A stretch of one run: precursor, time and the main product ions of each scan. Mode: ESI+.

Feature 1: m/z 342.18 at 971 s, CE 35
#1 117.25	22
#2 162.57	24
#3 163.21	55
#4 274.15	12
#5 323.07	4
#6 324.56	100

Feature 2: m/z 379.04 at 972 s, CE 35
#1 309.98	32
#2 310.95	100

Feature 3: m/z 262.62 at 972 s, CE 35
#1 216.16	6
#2 229.80	12
#3 238.65	100
#4 253.55	4

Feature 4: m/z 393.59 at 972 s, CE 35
#1 245.38	7
#2 346.98	100
#3 347.89	4
#4 375.14	7

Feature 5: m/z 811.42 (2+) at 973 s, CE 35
#1 666.21	16
#2 680.34	58
#3 722.74	12
#4 727.98	6
#5 736.89	100
#6 788.45	19
#7 793.60	11
#8 1066.50	5
#9 1164.49	8
#10 1165.47	15
#11 1166.61	5
#12 1222.52	7

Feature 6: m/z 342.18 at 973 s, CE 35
#1 117.24	23
#2 162.23	6
#3 163.00	74
#4 274.03	15
#5 323.27	6
#6 324.65	100

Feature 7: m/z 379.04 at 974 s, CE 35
#1 310.05	36
#2 310.96	100

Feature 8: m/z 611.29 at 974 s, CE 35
#1 195.11	10
#2 196.16	11
#3 236.21	10
#4 366.19	10
#5 367.28	9
#6 369.32	10
#7 370.25	8
#8 397.21	36
#9 398.22	71
#10 399.24	83
#11 437.16	10
#12 438.17	13
#13 448.33	29
#14 449.20	62
#15 450.23	100
#16 578.57	16
#17 579.32	34
#18 593.36	8

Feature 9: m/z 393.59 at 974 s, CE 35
#1 312.19	5
#2 344.15	5
#3 347.07	100
#4 348.03	7
#5 363.13	4
#6 364.25	6
#7 365.00	6
#8 377.97	5
#9 383.05	9

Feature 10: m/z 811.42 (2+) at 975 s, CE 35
#1 666.19	15
#2 666.85	4
#3 680.24	49
#4 680.95	12
#5 722.80	12
#6 723.44	6
#7 728.13	7
#8 736.74	100
#9 737.46	32
#10 788.44	21
#11 793.50	10
#12 994.50	6
#13 1066.44	6
#14 1164.45	8
#15 1165.52	15
#16 1166.53	7
#17 1222.51	9

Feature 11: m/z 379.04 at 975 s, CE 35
#1 309.99	30
#2 310.95	100

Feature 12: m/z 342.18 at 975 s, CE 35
#1 117.17	33
#2 163.00	100
#3 245.20	5
#4 274.11	48
#5 324.21	89
#6 324.89	66
#7 332.95	7

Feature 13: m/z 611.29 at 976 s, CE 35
#1 195.24	13
#2 196.18	6
#3 197.29	6
#4 236.33	8
#5 365.28	7
#6 366.37	10
#7 367.37	12
#8 368.25	7
#9 370.20	7
#10 397.19	28
#11 398.26	54
#12 399.31	75
#13 437.19	12
#14 438.18	10
#15 448.23	19
#16 449.23	70
#17 450.26	100
#18 579.26	38

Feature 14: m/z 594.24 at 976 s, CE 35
#1 203.22	100
#2 259.09	4
#3 300.16	6
#4 318.17	38
#5 374.14	24
#6 392.12	21
#7 471.06	8
#8 558.11	45
#9 575.02	6
#10 576.15	84

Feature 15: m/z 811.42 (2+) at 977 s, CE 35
#1 666.39	14
#2 680.17	52
#3 680.89	16
#4 722.84	15
#5 723.60	4
#6 727.98	8
#7 736.79	100
#8 737.55	35
#9 788.50	22
#10 793.66	10
#11 1065.46	5
#12 1066.52	6
#13 1164.45	9
#14 1165.44	17
#15 1166.55	5
#16 1221.54	5
#17 1222.52	10

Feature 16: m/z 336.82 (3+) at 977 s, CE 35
#1 288.67	9
#2 294.67	4
#3 298.00	8
#4 304.08	10
#5 309.95	9
#6 315.49	14
#7 321.66	79
#8 396.65	5
#9 410.89	9
#10 423.45	6
#11 432.34	31
#12 436.97	6
#13 446.31	36
#14 455.39	100
#15 460.18	9
#16 469.33	85

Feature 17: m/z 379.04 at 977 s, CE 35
#1 310.13	43
#2 311.03	100

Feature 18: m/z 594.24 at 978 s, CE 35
#1 203.12	100
#2 212.99	5
#3 259.14	6
#4 300.13	9
#5 318.18	43
#6 374.02	21
#7 392.13	17
#8 471.10	9
#9 558.22	47
#10 575.58	6
#11 576.21	58

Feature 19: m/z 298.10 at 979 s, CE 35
#1 136.17	100
#2 163.13	6

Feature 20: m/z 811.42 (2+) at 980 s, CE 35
#1 666.14	17
#2 666.83	8
#3 680.17	63
#4 680.91	13
#5 723.03	21
#6 728.05	5
#7 736.73	100
#8 737.41	46
#9 788.46	28
#10 793.15	5
#11 793.78	8
#12 794.52	6
#13 1066.43	13
#14 1164.75	11
#15 1165.58	21
#16 1166.64	7
#17 1222.62	9
#18 1223.54	6

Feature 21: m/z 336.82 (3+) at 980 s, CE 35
#1 288.68	13
#2 297.99	14
#3 303.95	5
#4 309.91	10
#5 315.64	17
#6 321.64	94
#7 396.82	9
#8 410.64	4
#9 423.20	5
#10 432.19	24
#11 432.81	8
#12 437.32	5
#13 446.30	36
#14 451.35	5
#15 455.31	100
#16 460.32	13
#17 469.39	71

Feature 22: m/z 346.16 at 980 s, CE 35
#1 298.07	21
#2 307.38	15
#3 313.26	9
#4 319.34	8
#5 324.93	9
#6 331.01	100
#7 332.04	11

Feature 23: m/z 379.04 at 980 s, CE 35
#1 309.99	30
#2 310.97	100

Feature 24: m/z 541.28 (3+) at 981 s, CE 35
#1 491.30	16
#2 497.79	4
#3 509.65	10
#4 525.57	6
#5 680.16	5
#6 736.50	100
#7 737.34	4

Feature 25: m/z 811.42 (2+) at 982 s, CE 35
#1 666.14	10
#2 667.06	5
#3 680.35	45
#4 722.81	9
#5 723.54	4
#6 728.18	6
#7 736.92	100
#8 788.30	13
#9 789.00	5
#10 793.19	4
#11 793.88	5
#12 1066.51	5
#13 1164.59	7
#14 1165.52	12
#15 1166.62	6
#16 1222.49	6

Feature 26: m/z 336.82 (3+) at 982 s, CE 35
#1 288.69	12
#2 297.95	13
#3 303.92	10
#4 309.95	6
#5 315.63	12
#6 321.62	95
#7 327.70	4
#8 410.77	8
#9 423.56	5
#10 432.34	34
#11 446.35	49
#12 455.32	100
#13 460.21	7
#14 469.34	42

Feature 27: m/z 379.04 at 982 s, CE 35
#1 310.01	32
#2 310.98	100

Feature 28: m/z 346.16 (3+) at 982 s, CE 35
#1 297.98	8
#2 307.38	8
#3 313.31	6
#4 330.95	45
#5 332.06	4
#6 410.71	4
#7 437.42	4
#8 446.38	24
#9 460.34	28
#10 469.35	100

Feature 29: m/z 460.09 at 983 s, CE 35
#1 147.15	100
#2 338.76	35

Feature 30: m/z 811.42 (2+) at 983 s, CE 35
#1 666.31	17
#2 680.17	47
#3 680.87	16
#4 722.78	15
#5 736.78	100
#6 737.39	26
#7 738.03	5
#8 788.53	19
#9 793.54	7
#10 1065.53	4
#11 1066.57	6
#12 1164.53	8
#13 1165.52	19
#14 1166.43	7
#15 1222.55	9

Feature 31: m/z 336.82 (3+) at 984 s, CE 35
#1 288.63	14
#2 297.90	16
#3 304.07	9
#4 309.98	4
#5 315.63	14
#6 321.66	83
#7 322.44	4
#8 410.63	5
#9 418.49	6
#10 432.35	36
#11 446.31	43
#12 455.35	100
#13 460.39	9
#14 469.36	39

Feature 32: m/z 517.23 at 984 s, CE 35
#1 223.28	65
#2 241.30	6
#3 355.32	6
#4 385.18	100
#5 499.07	9

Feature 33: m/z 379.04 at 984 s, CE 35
#1 310.01	32
#2 310.95	100

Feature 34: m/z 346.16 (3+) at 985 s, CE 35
#1 297.93	12
#2 307.37	9
#3 313.42	4
#4 330.96	57
#5 410.87	5
#6 437.46	4
#7 446.35	25
#8 460.29	35
#9 469.35	100

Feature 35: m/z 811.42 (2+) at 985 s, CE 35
#1 666.16	17
#2 680.15	45
#3 680.92	15
#4 722.75	16
#5 723.48	6
#6 727.98	5
#7 736.31	20
#8 736.98	100
#9 788.23	17
#10 788.90	6
#11 793.55	12
#12 1065.42	5
#13 1066.44	8
#14 1164.63	10
#15 1165.58	16
#16 1166.55	6
#17 1221.55	4
#18 1222.54	8

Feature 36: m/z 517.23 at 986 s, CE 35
#1 205.04	9
#2 223.26	63
#3 385.16	100
#4 434.23	4
#5 499.25	10

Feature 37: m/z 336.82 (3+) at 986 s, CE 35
#1 288.69	12
#2 297.97	12
#3 304.12	7
#4 315.67	18
#5 321.63	100
#6 327.57	6
#7 410.76	8
#8 423.57	4
#9 432.33	46
#10 446.38	48
#11 455.13	73
#12 455.80	30
#13 460.36	9
#14 469.36	50

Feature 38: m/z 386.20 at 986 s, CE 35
#1 115.09	7
#2 206.81	13
#3 236.75	26
#4 258.24	9
#5 258.89	21
#6 293.93	7
#7 295.04	100
#8 368.01	10
#9 368.64	47
#10 377.55	11

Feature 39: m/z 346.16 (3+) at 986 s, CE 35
#1 297.96	8
#2 307.29	11
#3 313.28	6
#4 330.93	51
#5 331.99	4
#6 446.25	20
#7 446.86	4
#8 460.09	27
#9 460.79	7
#10 469.29	100

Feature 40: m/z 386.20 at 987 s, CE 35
#1 115.22	6
#2 206.19	5
#3 207.00	5
#4 236.96	33
#5 258.60	23
#6 293.23	4
#7 294.32	10
#8 295.00	100
#9 367.53	10
#10 368.16	13
#11 368.83	31

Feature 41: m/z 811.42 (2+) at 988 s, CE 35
#1 666.25	16
#2 679.92	16
#3 680.53	49
#4 722.78	13
#5 723.61	4
#6 728.27	8
#7 736.74	100
#8 737.47	28
#9 788.51	25
#10 793.53	10
#11 1065.41	7
#12 1066.46	9
#13 1164.56	6
#14 1165.47	18
#15 1166.59	6
#16 1221.65	7
#17 1222.62	11
#18 1223.74	4

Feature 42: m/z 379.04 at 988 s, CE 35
#1 310.15	45
#2 311.01	100

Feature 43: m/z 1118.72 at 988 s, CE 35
#1 690.54	100

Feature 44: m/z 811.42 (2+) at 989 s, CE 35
#1 666.19	13
#2 680.22	51
#3 680.95	15
#4 722.96	16
#5 727.71	4
#6 736.76	100
#7 737.43	29
#8 788.24	16
#9 788.89	9
#10 793.64	9
#11 995.56	5
#12 1066.44	6
#13 1164.44	8
#14 1165.47	19
#15 1166.42	5
#16 1222.53	10

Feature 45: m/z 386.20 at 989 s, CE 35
#1 115.19	6
#2 130.23	5
#3 133.20	4
#4 206.97	6
#5 224.21	4
#6 236.79	22
#7 241.21	5
#8 258.20	15
#9 259.00	21
#10 294.45	26
#11 295.13	100
#12 353.92	5
#13 367.75	13
#14 368.59	35
#15 377.24	12

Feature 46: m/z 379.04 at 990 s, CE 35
#1 310.00	33
#2 310.98	100

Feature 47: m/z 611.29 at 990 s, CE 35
#1 195.09	11
#2 196.14	8
#3 237.24	8
#4 366.16	13
#5 367.16	7
#6 369.17	8
#7 370.22	10
#8 397.23	32
#9 398.22	67
#10 399.23	75
#11 436.17	9
#12 437.10	8
#13 438.08	11
#14 448.08	20
#15 449.16	69
#16 450.23	100
#17 578.63	9
#18 579.24	32

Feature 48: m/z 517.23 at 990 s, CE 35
#1 165.09	18
#2 202.91	13
#3 223.25	69
#4 254.03	12
#5 318.90	9
#6 337.87	13
#7 385.18	100
#8 398.39	16
#9 427.18	15
#10 429.34	10
#11 434.65	13
#12 439.21	11
#13 457.30	13
#14 475.59	23
#15 485.87	45
#16 487.38	18
#17 498.82	32
#18 508.31	98

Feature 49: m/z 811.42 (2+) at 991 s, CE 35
#1 666.19	16
#2 666.90	5
#3 679.78	13
#4 680.43	57
#5 722.73	16
#6 723.49	5
#7 728.50	4
#8 736.69	100
#9 737.41	34
#10 788.47	23
#11 793.35	4
#12 793.99	6
#13 1065.48	6
#14 1066.45	6
#15 1164.49	11
#16 1165.53	17
#17 1221.54	4
#18 1222.52	10

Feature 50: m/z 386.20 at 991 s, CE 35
#1 115.24	12
#2 216.89	12
#3 223.25	14
#4 224.24	14
#5 236.98	13
#6 241.26	11
#7 243.13	7
#8 288.34	7
#9 294.09	29
#10 295.10	100
#11 340.48	7
#12 345.01	13
#13 349.90	16
#14 367.71	21
#15 368.45	21
#16 369.39	15
#17 375.36	33
#18 376.80	11

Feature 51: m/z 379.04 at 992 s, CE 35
#1 310.01	32
#2 311.08	100

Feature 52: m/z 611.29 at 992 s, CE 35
#1 195.14	15
#2 196.24	8
#3 236.14	7
#4 366.26	12
#5 367.30	13
#6 369.27	6
#7 370.18	8
#8 397.23	37
#9 398.25	68
#10 399.22	84
#11 436.20	6
#12 437.14	10
#13 438.21	9
#14 448.14	20
#15 449.28	68
#16 450.27	100
#17 579.24	43
#18 593.20	7

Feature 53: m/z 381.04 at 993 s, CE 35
#1 311.97	33
#2 312.96	100

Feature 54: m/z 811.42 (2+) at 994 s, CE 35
#1 666.17	20
#2 680.17	56
#3 680.92	20
#4 722.80	17
#5 727.99	9
#6 736.76	100
#7 737.45	37
#8 788.51	25
#9 793.60	7
#10 995.53	5
#11 1065.46	4
#12 1066.51	8
#13 1164.45	7
#14 1165.57	23
#15 1166.65	5
#16 1221.66	4
#17 1222.48	9

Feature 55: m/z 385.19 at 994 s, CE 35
#1 137.22	5
#2 145.20	9
#3 165.14	5
#4 183.14	8
#5 205.22	12
#6 223.12	100
#7 271.22	6
#8 289.23	15
#9 331.29	6
#10 349.22	26
#11 367.12	28

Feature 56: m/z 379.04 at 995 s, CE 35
#1 310.01	29
#2 310.99	100

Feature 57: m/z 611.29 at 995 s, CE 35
#1 195.14	13
#2 196.21	9
#3 366.31	10
#4 367.24	10
#5 369.14	10
#6 370.20	7
#7 397.21	35
#8 398.21	65
#9 399.20	79
#10 436.18	9
#11 437.22	7
#12 438.20	10
#13 448.19	16
#14 449.18	69
#15 450.16	100
#16 578.29	7
#17 579.25	37
#18 593.26	7

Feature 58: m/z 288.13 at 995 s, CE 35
#1 95.24	42
#2 112.23	100
#3 138.17	36
#4 177.09	81
#5 221.14	9
#6 270.09	46
#7 279.03	10

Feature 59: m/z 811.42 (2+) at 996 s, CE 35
#1 666.25	11
#2 679.76	7
#3 680.43	46
#4 722.75	9
#5 728.00	6
#6 736.87	100
#7 788.44	12
#8 1066.43	6
#9 1164.56	6
#10 1165.48	14
#11 1166.47	5
#12 1222.58	6

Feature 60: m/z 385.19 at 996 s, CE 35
#1 137.27	5
#2 145.21	10
#3 183.26	7
#4 205.24	13
#5 223.14	100
#6 241.21	6
#7 264.91	5
#8 289.16	14
#9 331.04	8
#10 349.18	29
#11 367.10	29

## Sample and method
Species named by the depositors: Spinacia oleracea
Mass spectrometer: LTQ-FT (Thermo Fisher Scientific)
This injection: tissue: leaf; cultivar: Kurohaminstarland; organism: Spinacia oleracea
Title: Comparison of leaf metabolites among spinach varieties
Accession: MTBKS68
